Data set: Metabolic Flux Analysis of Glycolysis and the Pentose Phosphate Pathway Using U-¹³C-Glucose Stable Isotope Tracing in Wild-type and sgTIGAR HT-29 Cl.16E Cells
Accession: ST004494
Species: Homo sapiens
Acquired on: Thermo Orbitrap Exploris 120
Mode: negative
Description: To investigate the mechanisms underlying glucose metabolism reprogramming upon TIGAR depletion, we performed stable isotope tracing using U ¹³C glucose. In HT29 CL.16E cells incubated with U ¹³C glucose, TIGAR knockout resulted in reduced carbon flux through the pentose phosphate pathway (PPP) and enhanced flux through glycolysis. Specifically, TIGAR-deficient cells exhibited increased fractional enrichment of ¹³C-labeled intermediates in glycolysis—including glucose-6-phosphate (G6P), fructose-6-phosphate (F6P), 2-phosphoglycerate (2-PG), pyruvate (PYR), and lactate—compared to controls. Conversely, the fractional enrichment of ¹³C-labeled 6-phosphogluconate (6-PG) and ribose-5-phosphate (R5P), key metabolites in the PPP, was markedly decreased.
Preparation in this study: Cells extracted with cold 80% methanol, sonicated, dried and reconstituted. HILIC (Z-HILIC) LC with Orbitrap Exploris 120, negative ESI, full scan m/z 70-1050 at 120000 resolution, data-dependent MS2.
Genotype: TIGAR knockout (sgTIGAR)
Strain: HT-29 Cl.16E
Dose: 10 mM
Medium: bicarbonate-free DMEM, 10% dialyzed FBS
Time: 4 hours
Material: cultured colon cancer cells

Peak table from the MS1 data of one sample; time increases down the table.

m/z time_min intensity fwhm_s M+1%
1039.9698 6.24 2.7e5 3 62
296.8823 6.24 2.5e5 4 -
346.0557 6.24 2.2e5 5 -
396.9167 6.24 2.2e5 4 -
304.4706 6.24 2.0e5 3 -
447.9913 6.24 2.0e5 3 -
727.2117 6.24 1.9e5 2 -
552.4483 6.24 1.9e5 4 -
603.9567 6.24 1.8e5 3 -
218.0128 6.24 1.8e5 2 -
264.4741 6.25 1.5e6 4 5
510.0018 6.25 1.3e6 3 -
202.0263 6.25 1.0e6 6 23
554.9565 6.25 5.5e5 7 -
794.9519 6.25 5.5e5 5 126
265.4820 6.25 5.0e5 4 -
781.4559 6.25 5.0e5 3 63
565.9555 6.25 4.0e5 2 -
590.9887 6.25 3.7e5 3 -
595.9960 6.25 3.0e5 4 62
534.4765 6.25 2.9e5 2 75
808.9514 6.25 2.9e5 5 91
570.9720 6.25 2.7e5 2 31
265.1479 6.25 2.4e5 5 -
235.9737 6.25 2.3e5 5 -
562.9058 6.25 2.3e5 4 -
135.0442 6.25 2.3e5 4 -
264.9757 6.25 2.2e5 4 36
689.0544 6.25 2.1e5 4 -
543.9654 6.25 2.1e5 4 55
669.9694 6.25 1.9e5 5 66
724.2010 6.25 1.8e5 2 -
202.0788 6.25 1.6e6 4 17
521.9899 6.25 9.9e5 3 64
203.0866 6.25 8.0e5 4 -
112.0121 6.25 7.6e5 4 -
278.8717 6.25 3.9e5 4 -
542.4572 6.25 3.1e5 2 39
175.0158 6.25 3.1e5 4 -
792.9430 6.25 2.7e5 4 127
1034.9530 6.25 2.4e5 3 -
158.9391 6.25 2.1e5 3 -
612.9402 6.25 1.9e5 4 -
528.4583 6.26 1.3e6 3 -
533.9768 6.26 1.2e6 4 19
508.9984 6.26 9.2e5 4 -
266.9866 6.26 7.3e5 4 -
531.9678 6.26 6.3e5 3 37
192.0231 6.26 6.1e5 6 -
466.0021 6.26 5.5e5 4 -
514.0149 6.26 5.4e5 3 26
196.0365 6.26 5.3e5 2 -
797.4594 6.26 4.2e5 3 -
798.4600 6.26 3.9e5 3 72
716.0396 6.26 3.4e5 5 44
539.4493 6.26 2.7e5 5 71
264.9801 6.26 2.5e5 5 -
508.0115 6.26 2.4e5 3 28
528.9737 6.26 2.2e5 7 -
534.9721 6.26 2.1e5 5 -
803.9348 6.26 2.1e5 2 69
433.0454 6.26 1.8e5 5 -
203.0231 6.26 1.2e6 6 -
594.9930 6.26 1.0e6 4 -
266.9824 6.26 8.0e5 4 42
614.9777 6.26 7.5e5 8 -
591.9930 6.26 5.6e5 5 -
786.9740 6.26 5.1e5 4 75
805.9419 6.26 4.0e5 4 106
260.8608 6.26 1.9e5 4 -
611.9578 6.26 1.9e5 8 -
168.0431 6.27 8.3e5 4 -
541.4568 6.27 4.5e5 5 -
555.9592 6.27 1.9e5 7 -
173.0091 6.27 4.0e5 9 -
630.9517 6.27 2.5e5 7 -
135.0210 6.28 1.1e6 1 -
625.9349 6.28 4.1e5 6 -
538.9482 6.28 3.7e5 6 52
803.4344 6.28 2.2e5 4 -
129.0194 6.28 2.2e5 9 -
609.9609 6.28 1.3e6 8 29
549.9398 6.28 8.3e5 7 23
615.9805 6.28 3.5e5 8 -
541.9579 6.28 3.0e5 5 -
808.4503 6.28 2.2e5 5 -
168.9894 6.29 5.0e5 10 -
112.0122 6.30 7.1e5 6 -
631.9417 6.30 2.0e5 9 -
429.0939 6.31 3.4e5 3 39
261.0113 6.32 3.6e5 2 -
254.9912 6.32 7.5e5 2 10
549.9523 6.32 2.5e5 11 -
342.0797 6.32 2.4e5 2 36
232.0567 6.32 1.8e5 2 -
194.9058 6.33 1.6e6 2 -
247.0572 6.33 9.7e5 3 12
192.0231 6.33 5.0e5 4 -
196.0365 6.33 4.9e5 5 -
447.0626 6.33 4.3e5 4 13
113.0356 6.33 2.9e5 3 -
132.0303 6.33 2.3e5 3 -
386.0333 6.33 8.1e5 3 13
294.9934 6.33 2.4e5 5 -
238.9947 6.34 1.9e5 7 -
168.0431 6.35 5.1e5 7 -
194.0297 6.35 4.0e5 1 -
116.9286 6.35 7.7e5 5 -
236.9880 6.35 4.1e5 7 15
691.9649 6.35 2.3e5 8 -
303.0834 6.36 1.1e6 3 12
168.9894 6.36 4.5e5 3 -
88.9880 6.36 2.8e5 4 -
187.9957 6.36 1.9e5 5 -
317.0991 6.37 5.3e5 3 13
96.9696 6.37 6.2e5 13 -
141.0170 6.38 1.4e6 5 -
275.0174 6.38 5.0e5 3 -
78.9591 6.39 6.5e5 2 -
195.9058 6.39 3.7e5 14 11
261.0729 6.39 1.6e6 3 10
135.0210 6.39 1.1e6 14 -
116.9286 6.39 9.0e5 3 -
272.8832 6.39 3.6e5 13 -
134.8947 6.39 3.2e5 6 -
118.0138 6.39 2.6e5 10 -
376.0432 6.40 3.6e5 2 14
275.0885 6.40 3.6e5 2 13
398.0252 6.40 2.0e5 2 11
271.0572 6.41 6.3e5 3 13
78.9591 6.41 6.0e5 3 -
117.0104 6.41 3.1e5 8 -
402.0109 6.42 5.5e5 4 -
88.9880 6.42 2.4e5 11 -
610.0901 6.43 3.7e5 3 15
615.1069 6.43 3.7e5 3 44
141.0170 6.44 1.7e6 4 6
116.9286 6.44 9.3e5 2 -
134.8947 6.44 3.5e5 4 -
141.0170 6.46 1.7e6 1 -
134.0473 6.46 5.1e5 6 -
195.0331 6.46 2.9e5 1 -
143.9915 6.46 2.9e5 6 -
193.0264 6.47 9.4e5 1 -
116.9286 6.47 9.0e5 4 -
154.9474 6.47 2.1e5 12 -
747.0852 6.48 6.1e5 3 25
625.0370 6.48 2.2e5 4 18
620.0202 6.48 8.2e5 4 18
764.0503 6.48 6.0e5 3 29
195.0331 6.48 4.5e5 2 -
143.9915 6.48 2.6e5 1 -
752.1018 6.48 2.0e5 3 31
193.0264 6.49 1.2e6 2 -
113.0155 6.49 2.9e5 1 -
146.9660 6.50 9.8e5 8 -
143.9915 6.51 3.2e5 3 -
305.0231 6.51 1.8e5 9 -
196.0365 6.52 4.3e5 4 -
116.9286 6.53 8.9e5 1 -
194.0298 6.53 8.1e5 1 -
115.0222 6.53 5.1e5 1 -
113.0155 6.53 1.2e6 1 -
135.0210 6.53 6.7e5 3 -
134.8947 6.53 3.6e5 7 -
612.1202 6.53 2.3e5 6 -
173.0091 6.54 4.5e5 1 -
78.9591 6.54 6.7e5 1 -
177.0224 6.54 2.8e5 1 -
129.0193 6.54 2.4e5 1 -
111.0200 6.55 7.1e5 1 -
613.9322 6.55 2.0e5 3 -
526.9252 6.56 4.0e5 3 12
130.0227 6.56 2.6e5 2 -
608.9153 6.56 2.1e5 3 -
297.0002 6.56 1.5e6 3 18
294.9934 6.56 1.4e6 3 10
78.9590 6.56 1.0e6 1 -
116.0256 6.56 8.8e5 2 -
73.0295 6.56 5.8e5 2 -
339.0470 6.56 4.2e5 3 -
531.9420 6.56 3.9e5 3 26
591.9505 6.56 3.2e5 3 55
372.9708 6.56 2.6e5 3 -
299.0069 6.56 6.1e5 3 -
496.4542 6.56 4.4e5 3 -
296.0038 6.56 4.1e5 3 17
337.0405 6.56 3.3e5 3 -
526.9127 6.56 2.8e5 4 29
117.0194 6.57 1.1e6 3 5
300.0103 6.57 4.9e5 2 26
374.9774 6.57 2.8e5 2 -
531.9294 6.57 2.7e5 3 -
504.9432 6.57 1.2e6 4 11
509.9600 6.57 1.2e6 3 26
511.9666 6.57 4.8e5 3 32
586.9338 6.57 3.9e5 4 -
293.9971 6.57 3.1e5 4 -
78.9591 6.58 1.3e6 6 -
217.0030 6.58 9.2e5 8 6
571.9765 6.58 7.4e5 4 40
254.9715 6.58 3.2e5 5 -
255.4733 6.58 3.0e5 6 -
504.9309 6.58 2.4e5 4 -
497.4570 6.58 1.9e5 2 -
493.9461 6.58 1.9e5 3 -
507.4460 6.58 1.8e5 2 -
111.0200 6.58 1.3e6 5 -
251.9617 6.58 1.1e6 5 6
116.0255 6.58 9.1e5 1 -
397.9201 6.58 9.0e5 4 -
73.0295 6.58 6.9e5 2 -
392.9033 6.58 5.8e5 5 22
410.9138 6.58 3.9e5 5 -
88.0404 6.58 2.0e5 74 -
498.9629 6.58 1.9e5 2 77
496.9559 6.58 1.9e5 2 -
402.9949 6.59 1.7e6 5 14
486.9746 6.59 4.8e5 4 -
509.9477 6.59 2.7e5 3 43
255.9749 6.59 1.8e5 5 -
408.0117 6.59 1.7e6 5 27
254.4701 6.59 1.1e6 4 -
168.9894 6.59 6.0e5 11 -
415.9308 6.59 5.4e5 6 -
88.0396 6.59 2.6e5 6 -
411.0218 6.59 2.4e5 5 -
133.0328 6.59 2.0e5 9 -
175.0159 6.60 1.4e6 4 18
173.0091 6.60 1.3e6 4 -
88.0121 6.60 7.7e5 9 -
129.0194 6.60 6.5e5 7 -
177.0226 6.60 6.3e5 6 -
135.0210 6.60 5.8e5 2 -
178.0259 6.60 4.2e5 9 -
571.5366 6.60 2.8e5 2 61
275.0173 6.60 2.0e5 4 -
116.0256 6.60 1.2e6 4 -
175.0248 6.60 8.3e5 2 -
157.0143 6.60 6.3e5 2 -
86.0328 6.60 5.4e5 9 -
85.0295 6.60 5.0e5 9 -
131.0261 6.60 4.3e5 5 -
133.0053 6.60 2.9e5 6 -
132.0294 6.60 2.7e5 9 -
558.1368 6.60 2.4e5 2 -
87.0362 6.60 2.3e5 9 -
252.4628 6.60 1.9e5 6 -
558.0377 6.61 5.8e5 3 62
610.1130 6.61 5.5e5 4 -
556.1299 6.61 3.3e5 2 -
560.5460 6.61 7.5e5 4 68
554.1232 6.61 6.6e5 3 19
868.6280 6.61 2.7e5 4 73
235.9737 6.61 2.4e5 5 -
87.0087 6.61 1.4e6 8 -
256.0850 6.61 4.6e5 3 -
89.0154 6.61 4.3e5 9 -
152.7872 6.61 2.2e5 1 -
286.0503 6.61 2.1e5 5 -
307.0701 6.62 1.7e6 4 -
296.0634 6.62 1.3e6 3 35
201.0710 6.62 7.2e5 5 -
297.0668 6.62 6.2e5 2 37
559.5420 6.62 2.7e5 2 109
277.1057 6.62 2.0e5 2 -
308.0834 6.62 1.1e6 3 16
143.0462 6.62 9.9e5 4 11
135.0210 6.62 8.2e5 2 -
482.1021 6.62 4.2e5 4 -
210.0884 6.62 3.9e5 3 -
298.0701 6.62 3.8e5 2 47
154.9474 6.62 3.0e5 3 -
867.6249 6.62 2.6e5 4 -
317.5648 6.62 1.9e5 3 -
254.0783 6.63 1.5e6 4 13
203.0866 6.63 1.4e6 4 -
128.0353 6.63 1.3e6 4 7
634.1301 6.63 1.1e6 7 -
306.5688 6.63 5.9e5 2 -
618.1555 6.63 4.4e5 3 -
130.0227 6.63 4.3e5 8 -
179.0462 6.63 3.9e5 3 -
310.0900 6.63 3.9e5 3 -
309.0768 6.63 3.8e5 2 -
288.0660 6.63 3.3e5 2 -
90.0188 6.63 3.2e5 9 -
619.1584 6.63 3.1e5 3 -
865.1158 6.63 2.6e5 4 76
326.0429 6.63 2.4e5 4 -
209.1547 6.63 2.0e5 4 -
311.0933 6.63 1.8e5 3 -
307.5718 6.63 5.8e5 3 -
559.0397 6.63 5.2e5 1 -
276.1023 6.63 5.0e5 4 -
316.0596 6.63 4.8e5 5 34
638.1442 6.63 4.2e5 7 61
342.0619 6.63 3.3e5 3 -
174.0125 6.63 2.2e5 7 -
869.6302 6.63 2.0e5 4 -
133.0143 6.64 1.8e6 6 -
649.1012 6.64 4.0e5 7 49
96.0091 6.64 2.1e5 8 -
281.0375 6.64 8.1e5 5 -
317.0630 6.64 4.6e5 2 -
95.0251 6.64 3.0e5 5 -
130.9986 6.65 4.5e5 9 -
868.1274 6.65 2.7e5 1 -
98.0248 6.65 1.9e5 3 -
637.1410 6.65 8.7e5 7 -
175.0159 6.66 1.4e6 3 -
120.0316 6.66 2.5e5 171 -
307.0797 6.66 2.0e5 2 -
173.0092 6.66 1.1e6 3 -
333.0286 6.66 9.8e5 3 40
135.0210 6.66 6.4e5 2 -
334.0263 6.66 4.0e5 3 36
70.3478 6.66 2.1e5 7 -
361.9962 6.67 4.8e5 2 15
335.0354 6.67 2.1e5 2 -
669.0717 6.67 8.4e5 3 42
135.0210 6.68 6.5e5 1 -
334.0319 6.68 4.2e5 3 43
671.0800 6.68 3.8e5 4 52
335.0297 6.68 2.3e5 3 40
655.1088 6.68 1.2e6 5 28
689.0461 6.69 2.9e5 2 -
657.1164 6.69 6.7e5 4 34
447.0339 6.69 6.2e5 5 37
128.0354 6.69 3.7e5 2 10
442.0171 6.70 6.6e5 4 -
201.0255 6.70 8.3e5 12 -
677.0904 6.70 5.5e5 3 37
679.0981 6.70 2.9e5 3 35
236.9880 6.70 2.3e5 4 -
115.0037 6.70 6.2e5 8 -
146.9659 6.70 3.0e5 1 -
135.0210 6.71 7.4e5 4 -
116.9286 6.71 7.5e5 2 -
189.0405 6.71 3.1e5 3 -
134.8947 6.72 3.4e5 4 -
116.9286 6.73 8.4e5 1 -
141.0170 6.74 1.6e6 6 -
146.9660 6.74 6.0e5 2 -
134.8947 6.75 3.5e5 2 -
133.0143 6.75 1.7e6 7 -
474.0644 6.76 3.0e5 4 18
452.0825 6.77 1.3e6 4 15
173.0091 6.77 5.8e5 1 -
168.9894 6.77 4.7e5 4 -
96.9696 6.78 3.1e5 15 -
312.9496 6.78 2.6e5 4 -
177.0225 6.78 2.4e5 2 -
114.0188 6.78 1.3e6 1 -
290.9677 6.78 9.1e5 3 7
134.8947 6.78 4.5e5 3 -
85.0295 6.78 3.1e5 5 -
129.0194 6.78 3.0e5 5 -
293.9971 6.78 2.1e5 4 -
115.0222 6.79 1.1e6 4 -
634.0279 6.79 7.4e5 5 -
202.0788 6.79 6.8e5 5 -
87.0087 6.79 5.7e5 4 -
295.9845 6.79 4.4e5 3 -
323.0286 6.79 2.9e5 4 -
88.0121 6.79 2.6e5 4 -
630.0143 6.79 2.2e5 4 -
89.0429 6.79 2.2e5 4 -
300.0103 6.79 2.2e5 3 26
584.0439 6.79 1.2e6 3 -
589.0606 6.79 8.7e5 3 -
118.0412 6.79 3.5e5 4 -
203.0866 6.79 3.3e5 4 -
618.0202 6.79 3.3e5 4 22
732.9957 6.79 2.9e5 5 -
644.9870 6.79 2.7e5 4 -
582.0366 6.79 2.3e5 3 55
178.0259 6.79 2.1e5 4 -
612.0458 6.79 1.2e6 4 28
408.0117 6.79 8.9e5 4 23
294.9934 6.79 8.6e5 4 9
297.0002 6.79 8.3e5 3 -
601.0091 6.79 6.8e5 5 20
173.0092 6.79 6.5e5 3 14
622.9900 6.79 4.0e5 5 20
299.0069 6.79 2.8e5 3 -
620.5284 6.79 2.6e5 4 51
636.0345 6.79 2.2e5 5 30
296.0038 6.79 2.2e5 3 -
303.0109 6.79 1.9e5 4 -
629.0110 6.80 1.8e6 5 -
114.0188 6.80 1.3e6 1 -
175.0159 6.80 7.1e5 4 18
197.0398 6.80 6.3e5 4 -
116.0256 6.80 4.6e5 4 -
89.0244 6.80 3.0e5 21 -
177.0226 6.80 2.5e5 2 -
112.0517 6.80 5.9e5 40 -
135.0210 6.80 5.8e5 4 -
78.9590 6.80 4.8e5 5 -
